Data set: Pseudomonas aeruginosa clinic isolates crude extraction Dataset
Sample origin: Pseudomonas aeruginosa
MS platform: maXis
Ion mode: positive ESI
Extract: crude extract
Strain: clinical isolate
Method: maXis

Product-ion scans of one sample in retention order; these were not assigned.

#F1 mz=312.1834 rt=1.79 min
<pre>
116.067, 37;
146.975, 9;
169.130, 13;
180.083, 9;
213.117, 100;
214.119, 14;
215.881, 10;
242.089, 10;
251.909, 10;
258.889, 18;
276.899, 40;
278.898, 11;
294.911, 28;
295.912, 13
</pre>

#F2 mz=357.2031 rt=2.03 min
<pre>
112.068, 19;
116.067, 23;
130.045, 100;
147.072, 99;
152.098, 28;
183.143, 30;
211.131, 26;
215.884, 20;
227.095, 30;
244.124, 73;
249.093, 23;
255.866, 22;
288.884, 20;
330.378, 20
</pre>

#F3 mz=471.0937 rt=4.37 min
<pre>
207.047, 4;
244.162, 17;
245.165, 6;
247.041, 100;
248.043, 16
</pre>

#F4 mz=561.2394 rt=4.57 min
<pre>
229.147, 22;
280.923, 7;
330.165, 7;
333.154, 7;
369.682, 7;
435.486, 8;
445.442, 7;
480.216, 8;
485.150, 7;
498.482, 14;
514.316, 7;
544.147, 8;
559.156, 12;
561.241, 100
</pre>

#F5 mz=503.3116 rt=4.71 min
<pre>
150.915, 4;
199.101, 3;
242.148, 13;
243.153, 5;
244.163, 100;
245.165, 12;
246.143, 16;
247.147, 5;
253.929, 4;
258.140, 6;
258.178, 8;
260.157, 68;
261.161, 12;
392.807, 4
</pre>

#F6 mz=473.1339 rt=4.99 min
<pre>
116.070, 19;
199.943, 16;
205.019, 32;
244.161, 60;
266.975, 22;
277.104, 16;
349.029, 16;
358.114, 18;
391.090, 25;
409.164, 58;
417.072, 20;
425.326, 16;
429.269, 20;
473.135, 100
</pre>

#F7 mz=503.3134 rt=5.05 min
<pre>
211.079, 5;
244.163, 100;
245.166, 16;
258.177, 12;
259.179, 3;
260.157, 48;
261.159, 8
</pre>

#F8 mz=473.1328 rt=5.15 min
<pre>
130.119, 11;
143.960, 10;
229.145, 14;
249.797, 11;
251.901, 10;
259.083, 10;
282.137, 22;
339.797, 11;
343.824, 11;
361.088, 14;
409.163, 99;
410.165, 30;
411.164, 11;
473.132, 100
</pre>

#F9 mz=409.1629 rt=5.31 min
<pre>
60.027, 13;
260.167, 13;
314.856, 16;
321.195, 46;
322.203, 23;
334.853, 25;
339.213, 82;
340.215, 16;
350.872, 15;
352.860, 25;
368.873, 14;
370.873, 15;
388.873, 21;
409.162, 100
</pre>

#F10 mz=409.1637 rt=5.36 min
<pre>
260.157, 21;
261.164, 22;
274.882, 21;
292.896, 20;
299.099, 18;
321.201, 33;
334.857, 22;
339.210, 47;
344.182, 15;
350.863, 28;
352.861, 20;
370.872, 21;
371.835, 14;
409.164, 100
</pre>

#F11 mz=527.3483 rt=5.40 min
<pre>
258.178, 56;
259.179, 13;
270.177, 100;
271.180, 17;
272.192, 10
</pre>

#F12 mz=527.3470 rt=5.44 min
<pre>
258.176, 11;
259.177, 5;
260.156, 5;
270.177, 100;
271.182, 22;
272.190, 17;
273.191, 6;
274.168, 3
</pre>

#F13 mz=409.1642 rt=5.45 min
<pre>
205.910, 11;
232.927, 14;
290.886, 15;
292.896, 12;
314.841, 13;
320.881, 16;
321.201, 50;
322.210, 17;
332.851, 12;
334.849, 31;
339.210, 50;
340.217, 23;
352.860, 12;
409.164, 100
</pre>

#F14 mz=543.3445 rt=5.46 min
<pre>
270.178, 97;
271.180, 29;
272.192, 100;
273.196, 24;
274.172, 16;
274.199, 4;
286.171, 8
</pre>

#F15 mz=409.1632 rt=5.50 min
<pre>
243.123, 10;
310.909, 10;
314.844, 10;
316.842, 18;
321.200, 33;
322.207, 12;
333.869, 9;
334.849, 15;
339.210, 45;
340.213, 14;
351.867, 9;
352.856, 22;
357.222, 15;
409.163, 100
</pre>

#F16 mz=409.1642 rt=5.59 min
<pre>
252.859, 5;
285.857, 5;
290.045, 10;
314.828, 6;
316.844, 7;
319.956, 5;
321.200, 18;
339.209, 26;
340.213, 8;
350.864, 7;
352.859, 6;
357.221, 8;
370.875, 9;
409.163, 100
</pre>

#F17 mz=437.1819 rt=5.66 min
<pre>
153.105, 2;
245.048, 2;
245.911, 2;
253.027, 2;
254.237, 2;
272.196, 3;
303.111, 5;
319.109, 2;
366.127, 2;
373.125, 2;
391.366, 2;
401.990, 2;
412.846, 2;
437.181, 100
</pre>

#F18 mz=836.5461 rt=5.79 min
<pre>
273.205, 30;
288.191, 17;
289.187, 14;
292.154, 23;
294.063, 12;
294.172, 100;
295.175, 26;
517.781, 12;
525.810, 10;
563.341, 14;
565.358, 23;
589.727, 14;
681.225, 10;
755.653, 11
</pre>

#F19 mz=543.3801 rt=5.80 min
<pre>
270.177, 13;
271.181, 7;
272.193, 100;
273.196, 17
</pre>

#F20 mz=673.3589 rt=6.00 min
<pre>
133.065, 4;
171.057, 4;
211.128, 4;
315.097, 13;
353.335, 4;
376.348, 4;
381.249, 27;
433.098, 4;
449.527, 4;
487.281, 4;
503.228, 4;
506.828, 4;
527.305, 17;
673.360, 100
</pre>

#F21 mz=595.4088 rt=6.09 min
<pre>
110.026, 9;
141.065, 10;
284.191, 17;
286.208, 11;
294.186, 9;
296.189, 22;
298.208, 100;
299.212, 22;
314.200, 18;
314.980, 12;
315.204, 9;
478.061, 9;
508.782, 9;
533.114, 9
</pre>

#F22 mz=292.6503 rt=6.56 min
<pre>
167.033, 18;
171.028, 21;
185.008, 22;
185.078, 34;
203.086, 15;
209.080, 100;
215.110, 15;
221.102, 16;
227.053, 15;
227.088, 40;
232.973, 18;
245.099, 89;
256.928, 15;
263.110, 15
</pre>

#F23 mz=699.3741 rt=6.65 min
<pre>
315.098, 12;
316.099, 10;
407.263, 16;
430.998, 6;
436.956, 6;
448.242, 6;
463.158, 5;
503.233, 12;
504.766, 7;
520.196, 6;
553.310, 13;
563.488, 6;
578.736, 6;
699.375, 100
</pre>

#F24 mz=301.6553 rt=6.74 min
<pre>
128.892, 41;
148.045, 37;
194.902, 43;
209.083, 63;
212.911, 59;
214.915, 41;
227.088, 100;
227.114, 40;
228.094, 41;
245.892, 43;
248.933, 57;
263.105, 62;
263.876, 41;
299.208, 84
</pre>

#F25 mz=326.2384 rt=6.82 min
<pre>
117.090, 7;
159.063, 21;
160.075, 12;
172.070, 48;
174.049, 11;
175.060, 11;
184.066, 17;
186.082, 13;
186.216, 8;
188.062, 9;
198.084, 19;
214.114, 7;
216.103, 8;
326.237, 100
</pre>

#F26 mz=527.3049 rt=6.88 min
<pre>
205.965, 9;
211.082, 45;
211.125, 49;
242.145, 13;
260.158, 13;
354.264, 9;
357.179, 49;
361.105, 14;
381.247, 63;
382.251, 33;
448.225, 10;
460.862, 11;
509.315, 13;
527.302, 100
</pre>

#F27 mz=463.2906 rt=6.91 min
<pre>
110.064, 7;
176.989, 8;
191.017, 7;
257.067, 8;
259.128, 8;
328.018, 7;
337.153, 13;
345.841, 9;
346.148, 7;
350.853, 8;
353.267, 8;
403.244, 7;
410.854, 7;
463.289, 100
</pre>

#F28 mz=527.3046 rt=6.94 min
<pre>
172.073, 31;
177.967, 19;
211.079, 25;
211.124, 48;
212.123, 28;
278.994, 21;
286.178, 19;
315.182, 30;
316.185, 22;
342.292, 21;
353.265, 19;
357.178, 96;
381.250, 100;
527.305, 86
</pre>

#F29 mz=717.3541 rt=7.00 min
<pre>
124.065, 18;
171.060, 22;
245.026, 30;
373.146, 19;
391.152, 20;
392.088, 19;
409.160, 23;
426.242, 23;
457.776, 18;
519.193, 22;
537.208, 47;
576.485, 25;
577.500, 32;
717.356, 100
</pre>

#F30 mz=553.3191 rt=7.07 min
<pre>
169.040, 16;
171.054, 8;
173.006, 8;
211.124, 29;
212.127, 12;
357.177, 52;
358.179, 16;
383.196, 9;
394.141, 8;
407.263, 56;
408.272, 9;
433.193, 8;
551.341, 8;
553.319, 100
</pre>
